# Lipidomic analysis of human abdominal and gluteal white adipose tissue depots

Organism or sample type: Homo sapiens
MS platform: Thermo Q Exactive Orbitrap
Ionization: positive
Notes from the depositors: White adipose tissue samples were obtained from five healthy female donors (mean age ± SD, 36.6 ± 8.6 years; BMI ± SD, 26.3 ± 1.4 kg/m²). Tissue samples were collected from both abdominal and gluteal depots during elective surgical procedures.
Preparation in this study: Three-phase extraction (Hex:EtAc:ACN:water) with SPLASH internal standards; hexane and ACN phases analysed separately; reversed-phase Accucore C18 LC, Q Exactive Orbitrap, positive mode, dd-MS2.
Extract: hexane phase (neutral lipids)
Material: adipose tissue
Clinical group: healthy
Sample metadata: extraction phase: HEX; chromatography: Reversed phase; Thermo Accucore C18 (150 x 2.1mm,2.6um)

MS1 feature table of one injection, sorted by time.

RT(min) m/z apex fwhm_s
12.95 315.254 8.8e4 24
12.95 425.366 8.0e4 19
12.95 495.835 7.6e4 21
12.95 330.337 7.3e4 29
12.95 307.857 7.1e4 51
12.99 535.473 1.4e5 19
12.99 825.775 1.0e5 232
12.99 894.809 8.9e4 69
12.99 385.874 8.6e4 56
12.99 644.495 8.2e4 104
12.99 461.365 8.0e4 29
12.99 391.108 7.3e4 19
13.03 795.728 1.3e5 257
13.03 256.963 1.1e5 149
13.03 464.896 1.1e5 155
13.03 432.333 1.0e5 53
13.03 358.855 1.0e5 51
13.03 454.294 8.3e4 21
13.03 455.315 7.5e4 128
13.03 342.869 7.3e4 51
13.08 490.870 8.5e4 69
13.08 301.901 7.9e4 53
13.12 591.398 4.1e5 11
13.12 441.299 3.7e5 176
13.12 725.515 2.1e5 35
13.12 732.615 1.4e5 19
13.12 641.839 1.0e5 158
13.12 313.366 9.9e4 176
13.12 349.061 9.4e4 72
13.12 411.120 8.9e4 93
13.12 461.830 8.1e4 13
13.17 896.714 2.0e5 11
13.17 427.848 8.8e4 61
13.17 372.167 8.3e4 77
13.21 301.142 8.6e5 179
13.21 335.126 6.7e5 176
13.21 514.377 8.2e4 11
13.21 341.233 7.9e4 21
13.21 546.833 7.8e4 21
13.26 429.241 6.8e5 176
13.26 299.111 2.2e5 187
13.26 645.507 2.1e5 24
13.26 351.100 2.1e5 179
13.30 640.553 3.3e5 40
13.30 646.577 2.7e5 13
13.30 651.534 2.7e5 13
13.30 591.498 1.5e5 11
13.30 259.133 1.1e5 168
13.30 252.998 8.3e4 21
13.34 698.594 2.7e5 35
13.34 596.610 2.6e5 11
13.34 703.548 2.2e5 16
13.34 818.190 1.8e5 13
13.34 819.190 1.5e5 11
13.34 862.787 1.5e5 311
13.34 742.623 1.2e5 34
13.39 603.536 1.0e6 13
13.39 687.536 9.7e5 11
13.39 666.604 9.0e5 13
13.39 749.513 7.9e5 11
13.39 711.515 7.0e5 11
13.39 756.611 4.5e5 13
13.39 621.547 3.4e5 11
13.43 339.290 1.9e6 16
13.43 521.383 3.5e5 181
13.43 697.538 1.5e5 16
13.43 298.246 1.0e5 187
13.48 313.274 1.5e6 16
13.48 595.531 5.8e5 13
13.48 683.500 5.7e5 11
13.48 666.568 5.0e5 13
13.48 702.490 3.1e5 13
13.48 671.523 3.1e5 16
13.48 753.487 2.9e5 11
13.48 675.471 2.9e5 11
13.48 690.604 2.6e5 11
13.48 692.583 2.3e5 19
13.48 783.612 1.4e5 24
13.48 782.651 1.4e5 48
13.48 650.485 1.3e5 21
13.48 550.418 1.1e5 32
13.48 528.426 9.0e4 69
13.52 661.521 1.6e6 11
13.52 685.499 1.3e6 13
13.52 633.508 9.4e5 32
13.52 703.569 5.7e5 11
13.52 529.463 2.5e5 21
13.52 809.630 1.1e5 16
13.52 304.155 9.2e4 90
13.56 416.374 1.6e5 311
13.56 642.533 1.2e5 134
13.56 272.945 9.5e4 176
13.56 490.427 8.8e4 21
13.56 257.100 7.8e4 24
13.61 586.542 8.2e5 19
13.61 607.472 2.9e5 11
13.61 425.216 2.2e5 179
13.61 551.505 1.9e5 35
13.61 336.129 1.5e5 173
13.61 446.349 9.9e4 112
